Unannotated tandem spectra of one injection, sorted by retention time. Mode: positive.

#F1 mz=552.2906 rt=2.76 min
++++ (> 50 %): 444.4731; 549.3673; 550.3572
+++ (15–50 %): 191.0251; 244.0947; 309.0132; 326.2068; 369.1179; 376.1789; 485.1256; 504.3208; 508.2922; 530.2933; 531.1869

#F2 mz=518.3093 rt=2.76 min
++++ (> 50 %): 503.3038
+++ (15–50 %): 133.0840; 177.1118; 221.1353; 504.3066; 518.3101
++ (4–15 %): 89.0583; 309.1876; 397.2382; 486.2102; 500.2951; 503.3743
+ (≤ 4 %): 459.2623; 516.4708

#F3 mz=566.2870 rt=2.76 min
++++ (> 50 %): 176.1195; 178.0966; 217.1021; 261.1288; 299.1553; 305.1514; 319.9823; 327.1599; 349.1911; 351.2211; 448.2886; 508.2669; 540.5076; 546.3335

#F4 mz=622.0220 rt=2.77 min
++++ (> 50 %): 622.0292
+++ (15–50 %): 424.2531; 524.2955; 574.3431
++ (4–15 %): 177.0911; 234.0932; 292.1790; 336.1950; 540.0222; 566.3088; 573.8196; 575.3419; 619.4397; 620.3439

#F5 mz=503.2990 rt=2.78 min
++++ (> 50 %): 503.3064
+++ (15–50 %): 89.0586; 133.0847; 177.1103
++ (4–15 %): 131.0695; 219.1218; 221.1374; 265.1595; 309.1858; 353.2227; 415.2539; 459.2815; 487.2808
+ (≤ 4 %): 207.1190

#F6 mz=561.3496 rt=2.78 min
++++ (> 50 %): 262.1628; 544.3298
+++ (15–50 %): 218.1368; 306.1883; 350.2149; 394.2462; 543.2964; 545.3326
++ (4–15 %): 174.1105; 219.1400; 263.1669; 351.2118; 395.2485; 438.2638

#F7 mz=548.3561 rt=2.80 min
++++ (> 50 %): 548.3610
++ (4–15 %): 503.2979; 530.3148
+ (≤ 4 %): 89.0561; 133.0813; 177.1109; 221.1346; 255.0545; 265.1573; 502.3193; 504.3157; 505.3101; 531.2881; 531.3224

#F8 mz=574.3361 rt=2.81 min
++++ (> 50 %): 574.3400
+++ (15–50 %): 248.1475; 292.1750; 336.1970; 380.2248
++ (4–15 %): 204.1206; 249.1442; 264.1742; 293.1714; 337.2010; 381.2377; 424.2464; 530.3177; 546.3501

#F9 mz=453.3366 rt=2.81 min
++++ (> 50 %): 227.1740; 435.3397
+++ (15–50 %): 154.1205; 209.1654; 223.1149; 303.0574; 340.2607; 348.7198; 359.1543; 414.2095; 424.7050; 436.2266; 436.3676; 437.3077

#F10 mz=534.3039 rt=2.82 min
++++ (> 50 %): 517.2834; 534.3109
++ (4–15 %): 103.0377; 131.0715; 133.0843; 177.1112; 191.0895; 206.1360; 235.1171; 411.2183; 518.2946; 519.2805; 520.2917
+ (≤ 4 %): 175.0948

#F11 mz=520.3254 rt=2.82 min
++++ (> 50 %): 503.3043; 520.3316
+++ (15–50 %): 133.0860; 504.3140
++ (4–15 %): 89.0579; 177.1111; 221.1376; 415.2402; 505.3090; 517.2834; 518.2940
+ (≤ 4 %): 134.0845; 175.1016; 500.2999

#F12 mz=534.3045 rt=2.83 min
++++ (> 50 %): 534.3100
+++ (15–50 %): 103.0370; 517.2877; 518.2881
++ (4–15 %): 133.0865; 147.0631; 177.1094; 191.0814; 277.0556
+ (≤ 4 %): 119.0634; 173.0876; 188.8634; 250.1668; 520.2916

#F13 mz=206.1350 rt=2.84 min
++++ (> 50 %): 206.1357
++ (4–15 %): 76.0722; 85.0607; 111.0737; 114.9680; 188.1186

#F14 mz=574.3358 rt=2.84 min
++++ (> 50 %): 574.3386
+++ (15–50 %): 162.0962; 204.1219; 205.9388; 213.1216; 264.1799; 305.1684; 336.1931; 337.1967; 347.0013; 380.2232; 505.2543; 557.5077; 571.3209

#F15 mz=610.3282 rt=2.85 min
++++ (> 50 %): 305.1542; 349.1889; 350.1816; 393.2051; 416.2228
+++ (15–50 %): 132.0729; 187.0650; 198.1205; 201.1309; 223.0690; 236.0900; 350.2159; 352.2252; 484.3205

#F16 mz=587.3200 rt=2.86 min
++++ (> 50 %): 306.1900; 350.2125; 394.2413; 585.2799; 587.3271
+++ (15–50 %): 89.0607; 131.0694; 174.1104; 218.1309; 262.1610; 307.1935; 351.2077; 438.2645; 482.2960

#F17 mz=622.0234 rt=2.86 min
++++ (> 50 %): 622.0273
+++ (15–50 %): 619.3678
++ (4–15 %): 84.0757; 160.0983; 204.1243; 227.9187; 288.1351; 292.1731; 336.1904; 337.2000; 381.2194; 475.9985; 540.0029; 618.3691

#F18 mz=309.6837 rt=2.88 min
++++ (> 50 %): 248.1483; 292.1729
+++ (15–50 %): 86.0951; 98.0608; 142.0827; 151.0895; 186.1083; 205.1277; 220.1291; 251.1676; 255.0956; 264.1771; 294.1734; 295.1529

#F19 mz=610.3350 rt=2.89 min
++++ (> 50 %): 610.3380
+++ (15–50 %): 607.3660
++ (4–15 %): 140.0671; 193.0430; 217.1256; 241.0698; 320.1609; 348.1133; 366.9418; 421.2924; 516.0502; 551.2958; 608.2007; 608.3788

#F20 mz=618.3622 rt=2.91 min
++++ (> 50 %): 618.3661
+++ (15–50 %): 136.0708; 228.1157; 245.9292; 246.9246; 291.9328; 310.9412; 351.9567; 352.2251; 365.1364; 411.9820; 422.1884; 495.0186; 514.6020

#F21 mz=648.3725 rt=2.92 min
++++ (> 50 %): 632.3840; 648.3781
+++ (15–50 %): 262.1635; 350.2151; 394.2418; 631.3517; 633.3875
++ (4–15 %): 99.0413; 133.0857; 155.0679; 306.1936; 438.2642; 439.2665; 483.2941

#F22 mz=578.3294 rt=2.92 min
++++ (> 50 %): 578.3348
+++ (15–50 %): 103.0401; 133.0800; 215.0643; 439.8946
++ (4–15 %): 207.0600; 235.1208; 296.9735; 309.1791; 420.6642; 561.3455; 562.2932; 576.3154; 576.3480

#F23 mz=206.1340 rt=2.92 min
++++ (> 50 %): 206.1367
+++ (15–50 %): 188.1243
++ (4–15 %): 76.0741; 103.0739; 164.9806; 170.1030; 174.1133

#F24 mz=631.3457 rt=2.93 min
++++ (> 50 %): 306.1866; 350.2121; 394.2447; 631.3510
+++ (15–50 %): 133.0839; 209.1340; 262.1582; 395.2400; 438.2642; 439.2679; 482.2988; 587.3264; 629.3107
++ (4–15 %): 307.1999

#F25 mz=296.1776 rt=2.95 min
++++ (> 50 %): 89.0577; 133.0842; 177.1076
+++ (15–50 %): 80.0527; 117.0904; 135.0978; 151.1040; 152.1003; 153.1276; 164.0999; 177.1518; 215.9779; 252.1501; 275.1913

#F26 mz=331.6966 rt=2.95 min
++++ (> 50 %): 133.0827; 186.1075; 204.1266; 206.1528; 220.1467; 248.1440; 292.1772
+++ (15–50 %): 89.0563; 114.0960; 135.0886; 168.8878; 187.1055; 216.1568; 290.9517

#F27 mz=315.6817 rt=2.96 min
++++ (> 50 %): 89.0591; 133.0829
+++ (15–50 %): 133.9678; 144.0760; 187.0234; 188.1013; 221.1354; 227.1038; 228.1175; 262.1180; 263.1059; 277.0958; 298.1296; 307.1700

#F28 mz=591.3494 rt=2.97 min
++++ (> 50 %): 591.3575
+++ (15–50 %): 89.0598; 133.0822; 177.1095; 382.2396; 575.3380
++ (4–15 %): 87.0417; 221.1395; 249.1437; 250.1567; 309.1907; 338.2181; 426.2805; 544.3383

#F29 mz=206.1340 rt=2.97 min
++++ (> 50 %): 206.1373
+++ (15–50 %): 188.1228
++ (4–15 %): 103.0775; 105.0664; 170.1146; 189.1091

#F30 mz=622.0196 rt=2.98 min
++++ (> 50 %): 103.0400; 133.0862; 605.3435
+++ (15–50 %): 117.0700; 293.1832; 311.9435; 338.2140; 351.9584; 415.9658; 540.0000; 575.3384; 606.3430; 620.3383; 620.3983

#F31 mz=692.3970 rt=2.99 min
++++ (> 50 %): 675.3798; 676.4095
+++ (15–50 %): 177.1136; 306.1952; 350.2164; 394.2436; 482.2939; 677.4163
++ (4–15 %): 133.0847; 218.1353; 262.1633; 438.2717; 526.3381; 678.4207

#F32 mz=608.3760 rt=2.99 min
++++ (> 50 %): 133.0817; 177.1061; 591.3618; 606.3486; 608.3785
+++ (15–50 %): 119.0660; 281.1224; 338.1788; 347.2029; 407.2257; 440.0234; 548.4166; 591.3997; 606.2626

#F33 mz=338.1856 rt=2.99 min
++++ (> 50 %): 89.0579; 133.0851; 306.1915
+++ (15–50 %): 91.0624; 101.0542; 157.1281; 159.1048; 175.0927; 177.1103; 201.1276; 218.1357; 241.1331; 283.1703; 307.1744

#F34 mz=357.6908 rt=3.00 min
++++ (> 50 %): 133.0855; 250.1482; 261.1215; 305.1533; 349.1761; 349.6791
+++ (15–50 %): 89.0570; 99.0353; 131.0054; 151.0693; 231.1147; 239.1407; 261.1594; 294.1574

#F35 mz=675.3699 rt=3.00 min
++++ (> 50 %): 394.2416; 438.2649; 675.3766
+++ (15–50 %): 306.1839; 307.1842; 350.2154; 352.2242; 673.3411
++ (4–15 %): 99.0429; 262.1579; 367.2298; 486.2382; 500.9982; 620.1248

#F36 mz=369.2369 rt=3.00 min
++++ (> 50 %): 292.1696; 353.7101
+++ (15–50 %): 116.0739; 133.0860; 147.1324; 177.0828; 177.1166; 265.1644; 308.2093; 331.6949; 336.1920; 337.1657; 354.2224; 369.2393

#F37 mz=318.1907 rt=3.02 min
++++ (> 50 %): 89.0576; 133.0837; 177.1087
+++ (15–50 %): 146.0914; 155.0965; 221.1364
++ (4–15 %): 87.0453; 102.0679; 131.0680; 151.1043; 195.1217; 216.9274; 243.1487; 274.1674

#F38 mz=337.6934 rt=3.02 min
++++ (> 50 %): 133.0840; 134.0864; 177.1090
+++ (15–50 %): 89.0566; 111.0726; 166.0884; 188.0960; 207.0546; 219.1145; 251.0860; 303.1419; 318.1971; 329.1812; 329.6850

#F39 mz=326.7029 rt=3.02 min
++++ (> 50 %): 89.0576; 133.0858; 177.1106
+++ (15–50 %): 89.0741; 102.0638; 121.0646; 144.0757; 155.0942; 178.1169; 191.1487; 228.1241; 235.1576; 239.1406; 291.1515

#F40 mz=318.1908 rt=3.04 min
++++ (> 50 %): 89.0577; 133.0834; 177.1125; 318.1917
+++ (15–50 %): 89.0424; 90.0679; 109.0277; 142.0806; 151.1080; 178.1106; 188.1212; 257.8346; 259.0527; 300.1866

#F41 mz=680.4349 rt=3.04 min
++++ (> 50 %): 680.4404
++ (4–15 %): 133.0827; 205.0897; 228.0996; 284.1887; 287.1411; 292.1735; 307.1100; 411.7517; 447.1733; 635.3975; 660.3159; 662.4100; 667.2471

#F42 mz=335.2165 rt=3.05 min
++++ (> 50 %): 103.0341; 240.1724
+++ (15–50 %): 133.0857; 147.0652; 177.1156; 195.1245; 221.0723; 226.0192; 265.1604; 293.1748; 318.1863; 319.1493; 331.2179
++ (4–15 %): 203.1282

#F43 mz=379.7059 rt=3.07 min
++++ (> 50 %): 89.0580; 95.0476; 166.0855; 179.1084; 233.0672; 252.1183; 296.1730; 305.1512; 325.1225; 371.1997; 371.7080
+++ (15–50 %): 116.0737; 233.1275; 289.0659

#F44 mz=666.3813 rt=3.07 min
++++ (> 50 %): 666.3812
+++ (15–50 %): 175.1102; 383.0864; 620.3611; 622.0333; 623.0234; 649.3607
++ (4–15 %): 192.0936; 197.0429; 227.1121; 306.1912; 415.9685; 630.1759; 664.8581

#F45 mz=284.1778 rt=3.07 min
++++ (> 50 %): 284.1810
+++ (15–50 %): 121.0303; 142.0582; 157.1002; 221.0415; 228.1320; 265.1608; 267.1588; 282.0990
++ (4–15 %): 205.0173

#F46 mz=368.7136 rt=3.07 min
++++ (> 50 %): 89.0561; 133.0845; 360.2053
+++ (15–50 %): 103.0377; 136.0675; 157.1112; 160.0427; 208.0884; 221.1331; 232.1115; 248.0340; 261.1513; 350.2150; 361.2229

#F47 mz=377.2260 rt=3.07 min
++++ (> 50 %): 89.0573
+++ (15–50 %): 87.0344; 185.0830; 204.1242; 230.1124; 248.1421; 254.1346; 263.1436; 282.1107; 336.2076; 350.2194; 352.2291; 360.1945; 375.7245

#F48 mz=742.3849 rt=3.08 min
++++ (> 50 %): 167.0871; 262.1595; 306.1982; 331.1710; 351.2126; 438.1481; 481.0290; 498.3120; 679.4276; 713.3083; 723.2656; 738.3882; 739.1151; 740.3890

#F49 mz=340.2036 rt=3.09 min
++++ (> 50 %): 89.0574; 133.0840
+++ (15–50 %): 155.0985; 177.1107
++ (4–15 %): 80.0530; 87.0460; 90.0640; 124.0803; 151.1010; 190.1214; 199.1220; 221.1357; 265.1643; 338.1895

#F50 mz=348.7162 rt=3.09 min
++++ (> 50 %): 89.0556; 133.0830; 177.1100
+++ (15–50 %): 102.0652; 181.1153; 199.1240; 221.1376; 239.1472; 244.1510; 327.1928; 338.7051; 340.2046; 340.7078
++ (4–15 %): 347.1736

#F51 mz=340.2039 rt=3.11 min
++++ (> 50 %): 89.0569; 177.1100
+++ (15–50 %): 124.0751; 133.0809; 155.0981; 176.1105; 205.0258; 221.1351; 338.1913; 340.2083
++ (4–15 %): 193.0680; 206.1374; 320.2065; 338.2442

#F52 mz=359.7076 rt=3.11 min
++++ (> 50 %): 89.0582; 133.0843; 166.0866; 175.0966; 188.1078; 210.1122; 249.1152; 295.8983; 326.2280; 341.2135
+++ (15–50 %): 103.0810; 227.0993; 293.1417; 351.2115

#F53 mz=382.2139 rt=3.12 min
++++ (> 50 %): 89.0572; 133.0860; 177.1063
+++ (15–50 %): 87.0412; 109.0628; 111.0408; 130.0888; 156.0576; 168.1104; 195.1261; 241.1324; 263.1480; 350.2104; 373.2077

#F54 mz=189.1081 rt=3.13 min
++++ (> 50 %): 171.0993; 189.1102
+++ (15–50 %): 97.0986
++ (4–15 %): 107.0845; 125.0797; 126.0977; 143.1067; 171.1294; 172.0373; 172.1043

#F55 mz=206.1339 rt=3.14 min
++++ (> 50 %): 206.1371
+++ (15–50 %): 189.1106; 190.1149
++ (4–15 %): 95.0476; 102.0505; 144.9913; 171.0979; 188.1264; 194.0897

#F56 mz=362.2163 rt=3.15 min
++++ (> 50 %): 89.0583; 133.0838; 177.1089
+++ (15–50 %): 155.0995; 193.0483; 199.1251; 221.1369
++ (4–15 %): 124.0783; 130.0890; 134.0880; 178.1051; 195.1219; 265.1670; 362.2113

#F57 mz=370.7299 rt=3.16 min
++++ (> 50 %): 89.0572; 133.0831; 177.1117
+++ (15–50 %): 166.0915; 199.1248; 243.1523; 265.1611; 362.2241
++ (4–15 %): 131.0674; 178.1144; 309.1957; 335.1541; 351.2012; 353.2146

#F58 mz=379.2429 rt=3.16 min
++++ (> 50 %): 133.0857; 362.2236
+++ (15–50 %): 89.0585; 102.0636; 134.0875; 144.0727; 177.1103; 218.0980; 221.1422; 240.1073; 362.7377; 370.7317; 373.7064; 375.1990

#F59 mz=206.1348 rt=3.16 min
++++ (> 50 %): 206.1381
+++ (15–50 %): 188.1246
++ (4–15 %): 81.0681; 170.0839; 187.1098; 189.1306; 203.0571
+ (≤ 4 %): 134.8880; 158.1184

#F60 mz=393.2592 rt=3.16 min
++++ (> 50 %): 123.0819; 133.0818; 162.0424; 173.0735; 203.0786; 391.1939
+++ (15–50 %): 87.0410; 89.0617; 216.1046; 233.0788; 261.1724; 268.0861; 303.1567; 327.2044

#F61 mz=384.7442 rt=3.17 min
++++ (> 50 %): 88.0834; 133.0849; 146.0888; 175.0962; 369.2111; 377.7144
+++ (15–50 %): 131.0741; 177.1105; 200.0964; 287.1698; 305.3108; 323.1061; 325.2235; 353.2129

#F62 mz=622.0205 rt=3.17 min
++++ (> 50 %): 622.0298
+++ (15–50 %): 475.9949
++ (4–15 %): 177.1094; 246.9176; 267.9359; 289.9125; 291.9407; 305.1169; 333.9448; 478.0199; 494.8055; 540.0007; 557.9992; 620.3797

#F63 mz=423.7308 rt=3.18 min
++++ (> 50 %): 89.0566; 133.0817; 230.1122; 405.2314; 415.2263; 415.7245; 416.2224
+++ (15–50 %): 175.0976; 186.0865; 195.1217; 391.1968; 393.2076; 404.2319; 412.7420

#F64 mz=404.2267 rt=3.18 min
++++ (> 50 %): 89.0574; 133.0831
+++ (15–50 %): 111.0419; 133.1068; 177.1087; 204.0806; 218.1254; 283.1716; 305.1576; 350.2132; 394.2342; 404.2240
++ (4–15 %): 215.0887; 382.2080

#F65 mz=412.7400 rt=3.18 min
++++ (> 50 %): 89.0573; 133.0851; 283.1703; 404.2312
+++ (15–50 %): 87.0470; 111.0448; 183.0818; 241.1384; 296.1442; 333.1743; 355.2342; 379.1721; 383.2201; 404.7340

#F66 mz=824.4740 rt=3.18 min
++++ (> 50 %): 824.4792
+++ (15–50 %): 219.1160; 807.4567; 808.4902
++ (4–15 %): 89.0558; 113.0577; 133.0833; 277.9245; 327.2161; 418.1767; 570.3474; 571.0934; 703.6918; 798.3267

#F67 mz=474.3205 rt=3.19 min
++++ (> 50 %): 457.2980; 474.3250
+++ (15–50 %): 86.0938; 133.0828; 147.0959; 156.0703; 293.1983; 304.0991; 327.1980; 401.2042; 401.2523; 404.2238; 455.3018; 472.2800

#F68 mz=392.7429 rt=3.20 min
++++ (> 50 %): 133.0836; 177.1121
+++ (15–50 %): 89.0573; 221.1360; 384.2381
++ (4–15 %): 134.0927; 175.0913; 222.1396; 265.1622; 309.1886; 327.1935; 362.7208; 384.7387; 385.7354

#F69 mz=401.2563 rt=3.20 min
++++ (> 50 %): 89.0591; 133.0836; 384.2346; 395.2209
+++ (15–50 %): 131.0667; 147.0965; 177.1105; 221.1339; 232.1263; 365.1624; 383.2620; 384.7300; 392.7462; 393.2490

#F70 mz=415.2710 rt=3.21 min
++++ (> 50 %): 89.0564; 133.0841
+++ (15–50 %): 131.0693; 175.0504; 177.1102; 269.8894; 316.1503; 319.1936; 332.9429; 381.1060; 395.2304; 400.2043; 401.8333; 404.2262

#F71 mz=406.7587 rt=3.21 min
++++ (> 50 %): 405.2458
++ (4–15 %): 133.0815; 148.0645; 177.1106; 228.1791; 299.9502; 325.0061; 348.0858; 361.2039; 391.1319; 395.7177; 396.2349; 404.2212; 405.2080

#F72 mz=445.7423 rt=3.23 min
++++ (> 50 %): 89.0579; 437.2304
+++ (15–50 %): 87.0396; 133.0854; 177.1076; 221.1317; 306.1859; 394.2459; 415.1979; 426.7601; 434.7549; 437.7356; 438.2298; 438.2651

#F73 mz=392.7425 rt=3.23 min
++++ (> 50 %): 133.0851
+++ (15–50 %): 89.0575; 103.0389; 130.0808; 131.0719; 146.0921; 175.1013; 177.1087; 195.1244; 231.1736; 265.1604; 283.1691; 384.2250
++ (4–15 %): 384.7201

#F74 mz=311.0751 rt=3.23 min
++++ (> 50 %): 170.0544; 218.0201; 311.0763
+++ (15–50 %): 99.0877; 141.1522; 169.1076; 309.1441
++ (4–15 %): 122.0314; 136.9170; 156.0074; 238.0744; 273.1803; 288.1165; 295.1688

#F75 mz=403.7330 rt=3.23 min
++++ (> 50 %): 193.0467
+++ (15–50 %): 89.0570; 133.0849; 283.1650; 388.1964
++ (4–15 %): 116.0654; 125.0597; 147.0650; 177.1100; 194.1347; 254.1368; 309.1830; 386.1198; 387.1435

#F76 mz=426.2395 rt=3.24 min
++++ (> 50 %): 89.0581; 133.0850
+++ (15–50 %): 87.0417; 90.0620; 190.0891; 197.1057; 218.0985; 221.1363; 265.1628; 305.1595; 371.2291; 403.2161; 417.2298; 424.1990

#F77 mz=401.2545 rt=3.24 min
++++ (> 50 %): 193.0433; 383.2620
+++ (15–50 %): 103.0732; 118.0900; 133.0854; 147.0654; 163.1241; 177.1139; 191.1212; 206.1446; 224.1567; 237.0753; 312.2497; 387.1633

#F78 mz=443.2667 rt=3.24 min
++++ (> 50 %): 133.0837; 437.2330
+++ (15–50 %): 177.1127; 282.1254; 283.1716; 287.1454; 309.1584; 313.1373; 323.1264; 336.1980; 426.2383; 426.7493; 434.7513; 435.2554

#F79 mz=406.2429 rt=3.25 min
++++ (> 50 %): 89.0576; 133.0845; 177.1089; 193.0469
+++ (15–50 %): 221.1397
++ (4–15 %): 87.0425; 146.0919; 155.0972; 175.0940; 178.1167; 199.1242; 237.0731; 243.1486; 327.1982

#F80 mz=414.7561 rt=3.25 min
++++ (> 50 %): 89.0577; 133.0842; 177.1093
+++ (15–50 %): 166.0869; 199.1228; 221.1357; 243.1464; 406.2479
++ (4–15 %): 134.0886; 178.1142; 265.1636; 398.2400; 413.2104; 414.7584

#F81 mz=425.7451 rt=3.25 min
++++ (> 50 %): 89.0578; 133.0828; 417.2374
+++ (15–50 %): 177.1107; 221.1364; 254.1404; 353.2230; 407.2523; 417.7393; 418.2523
++ (4–15 %): 166.0869; 406.2413; 406.7474; 415.7669

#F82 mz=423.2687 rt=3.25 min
++++ (> 50 %): 89.0568; 133.0838; 177.1126; 221.1364; 406.7477; 414.7656; 417.2366
+++ (15–50 %): 155.0994; 166.0857; 230.1430; 254.1363; 403.2028; 406.2534; 415.2611

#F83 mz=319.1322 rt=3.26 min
++++ (> 50 %): 173.0788
+++ (15–50 %): 191.0881
++ (4–15 %): 76.0371; 129.0556; 155.0656; 174.0847; 191.1424; 251.0643; 265.1918; 275.1685; 277.0901; 279.1189; 316.7024; 317.1732

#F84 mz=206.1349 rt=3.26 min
++++ (> 50 %): 206.1349
+++ (15–50 %): 170.1168
++ (4–15 %): 76.0804; 102.0567; 161.0587; 165.1059; 169.1872; 171.1181; 173.1177; 187.1145

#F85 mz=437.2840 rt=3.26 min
++++ (> 50 %): 89.0594; 103.0725; 131.0748; 133.0856; 228.1191; 229.0779; 229.1176; 235.1032; 285.1693; 286.1594; 371.2230; 399.0510; 406.2347; 435.2432

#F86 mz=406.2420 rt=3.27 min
++++ (> 50 %): 89.0568; 133.0843; 177.1084
+++ (15–50 %): 89.0743; 90.0602; 193.0493; 219.1230; 221.1352; 326.2313; 362.2563; 406.2446
++ (4–15 %): 131.0717; 199.1237; 222.0981

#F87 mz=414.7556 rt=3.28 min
++++ (> 50 %): 89.0584; 133.0851; 177.1080
+++ (15–50 %): 87.0415; 147.0626; 155.0921; 163.0876; 175.0951; 221.1329; 222.1459; 228.1097; 240.1511; 275.1439; 407.2506

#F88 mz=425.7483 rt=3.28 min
++++ (> 50 %): 133.0900; 221.1426; 417.2358; 417.7313
+++ (15–50 %): 89.0597; 177.1142; 210.1142; 275.1221; 281.1052; 283.2454; 321.1194; 327.9895; 337.1654; 406.7483

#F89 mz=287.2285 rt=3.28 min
++++ (> 50 %): 184.1697
+++ (15–50 %): 185.1703; 287.2325
++ (4–15 %): 97.0679; 142.0033; 201.1070; 212.8703; 228.1181; 229.1502; 243.0140; 249.1610; 269.0259; 269.1451
+ (≤ 4 %): 251.1197

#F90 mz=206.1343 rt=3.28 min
++++ (> 50 %): 206.1374
++ (4–15 %): 76.0706; 143.9912; 170.1127; 175.1151; 187.1365
+ (≤ 4 %): 94.8646; 103.0689

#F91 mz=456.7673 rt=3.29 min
++++ (> 50 %): 89.0575; 133.0840; 134.0927; 348.1631; 448.2509
+++ (15–50 %): 111.0462; 113.0522; 123.0813; 129.0647; 318.6867; 362.7054; 422.1791; 432.2071; 455.2250

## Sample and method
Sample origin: Homo sapiens
Instrument: maXis
Preparation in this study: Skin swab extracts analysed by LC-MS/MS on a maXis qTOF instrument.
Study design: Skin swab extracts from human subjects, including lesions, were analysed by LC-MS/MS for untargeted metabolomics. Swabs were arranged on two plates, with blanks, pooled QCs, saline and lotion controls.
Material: skin swab extract
Dataset: skin swabs
